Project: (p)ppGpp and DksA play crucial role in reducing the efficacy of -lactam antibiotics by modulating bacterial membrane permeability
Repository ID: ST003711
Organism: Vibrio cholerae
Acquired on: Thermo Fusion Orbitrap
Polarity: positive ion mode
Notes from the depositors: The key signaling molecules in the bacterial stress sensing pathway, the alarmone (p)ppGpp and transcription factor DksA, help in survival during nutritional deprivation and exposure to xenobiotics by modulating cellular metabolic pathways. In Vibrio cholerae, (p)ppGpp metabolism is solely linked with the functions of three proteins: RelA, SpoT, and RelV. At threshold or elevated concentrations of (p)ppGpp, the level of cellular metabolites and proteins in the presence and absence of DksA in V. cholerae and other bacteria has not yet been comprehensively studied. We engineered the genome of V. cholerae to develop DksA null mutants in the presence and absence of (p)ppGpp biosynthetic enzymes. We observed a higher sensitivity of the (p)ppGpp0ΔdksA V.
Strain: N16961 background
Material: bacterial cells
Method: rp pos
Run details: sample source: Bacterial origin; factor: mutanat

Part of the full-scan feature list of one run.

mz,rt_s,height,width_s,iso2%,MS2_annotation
148.9758,160,3.7e4,21,-,
132.1021,171,1.1e6,9,-,
86.0966,171,2.3e5,9,-,
259.0925,180,6.3e4,14,-,
127.1118,182,4.4e4,158,-,C8H15O+
165.0910,182,4.2e4,27,-,
148.9758,182,3.5e4,11,-,
307.0833,187,3.1e5,23,-,
613.1594,187,8.2e4,23,7,
153.1275,194,4.1e5,317,-,
445.1203,196,8.1e5,441,-,
234.2428,197,4.2e4,266,-,C13H32NO2+
148.9758,199,3.8e4,27,-,
155.1431,206,4.7e4,349,-,
446.1191,208,2.3e5,441,-,
152.0567,210,6.9e4,7,-,
284.0990,210,6.4e4,7,-,C10H14N5O5+
314.0918,224,2.0e5,5,-,5'-Deoxy-5'-(methylsulfinyl)adenosine; C11H15N5O4S [M+H]+
129.0547,226,4.4e4,7,-,
268.1042,228,7.0e5,7,-,
261.1446,228,7.8e4,7,-,
134.9966,231,5.0e4,28,-,
194.1176,233,9.5e4,30,-,
171.0628,233,5.3e4,5,-,
269.0882,235,5.0e5,7,-,
137.0460,235,4.7e5,7,-,
247.1289,235,4.0e5,7,-,Val-Glu; C10H18N2O5 [M+H]+
291.0701,235,3.6e5,7,-,
307.0440,235,5.0e4,5,-,
284.0991,236,2.0e6,7,-,C10H14N5O5+
152.0568,236,3.3e5,7,-,C5H6N5O+
306.0809,236,2.4e5,7,-,
165.0910,236,3.3e4,37,-,
387.1222,240,3.6e4,11,-,
375.1148,244,3.3e5,7,-,
268.1040,245,4.3e4,7,-,C10H14N5O4+
480.1284,245,3.2e4,12,-,
376.1017,247,5.1e4,9,-,
403.1276,247,4.2e4,273,-,
137.1327,249,5.2e5,525,-,
464.0815,254,3.4e5,11,3,2-[[9-[(2S;3S;4R;5R)-3;4-dihydroxy-5-(phosphonooxymethyl)oxolan-2-yl]purin-6-yl]amino]butanedioic acid; C14H18N5O11P [M+H]+
81.0700,254,1.5e5,516,-,
486.0634,254,4.2e4,9,-,
263.0697,256,3.0e5,9,-,C9H15N2O5S+
244.1115,258,8.5e4,7,-,C10H18N3O2S+
597.6783,261,5.9e5,7,-,
608.6694,261,2.0e5,7,-,
619.6605,261,9.2e4,7,-,
616.6518,261,4.6e4,7,-,
630.6517,261,3.9e4,9,-,
609.6574,261,3.4e4,9,-,
627.6432,261,3.3e4,7,-,
276.1079,265,5.0e5,7,-,
298.0898,265,3.7e5,7,-,C11H17NNaO7+
737.3201,265,3.6e4,5,-,
166.0864,268,2.2e6,7,-,Phenylalanine; C9H11NO2 [M+H]+
120.0809,268,3.6e5,7,-,C8H10N+
329.1643,268,4.0e4,5,-,
448.0866,268,3.9e4,9,-,
479.1873,272,1.0e5,5,-,
501.1692,272,5.9e4,5,-,
367.6408,275,7.0e4,7,-,
462.1467,275,4.5e4,424,-,
808.3572,275,3.9e4,5,-,
525.1829,281,5.3e4,7,-,
648.2724,284,1.8e5,5,-,
121.0860,286,4.7e4,32,-,
261.1445,288,2.4e5,11,-,
155.0315,288,1.0e5,5,-,
537.0992,288,3.1e4,12,-,
354.0789,290,7.1e4,7,-,
255.0588,291,1.5e5,19,-,C8H12N2NaO6+
196.0968,291,1.0e5,7,-,
233.0768,291,5.4e4,18,-,
302.1963,293,3.4e5,5,-,
220.1180,295,1.1e5,5,-,C9H18NO5+
229.1547,295,4.8e4,7,-,
209.0421,297,2.3e5,5,-,
242.0999,297,6.0e4,7,-,
497.1159,297,4.8e4,5,-,
243.1829,300,9.5e4,7,-,
332.1816,302,5.4e4,7,-,
149.0026,304,9.9e4,262,-,
163.9767,306,8.4e4,323,-,
326.1097,307,2.9e6,7,-,
348.0915,307,4.9e5,5,-,
152.0567,307,1.1e5,5,-,
364.0654,307,5.5e4,7,-,
719.3096,311,9.3e5,7,-,
311.0987,311,5.3e5,5,-,C12H15N4O6+
333.0806,311,2.3e5,5,-,C12H14N4NaO6+
231.1704,311,5.2e4,5,-,C11H23N2O3+
137.0459,311,4.4e4,5,-,
229.1547,314,1.2e5,14,-,
730.2428,316,1.6e5,5,7,
365.6251,316,1.1e5,5,-,
302.2075,318,5.3e4,7,-,
339.2392,320,3.2e4,11,-,
205.0973,329,4.5e5,7,-,Tryptophan; C11H12N2O2 [M+H]+
188.0706,329,1.5e5,7,-,
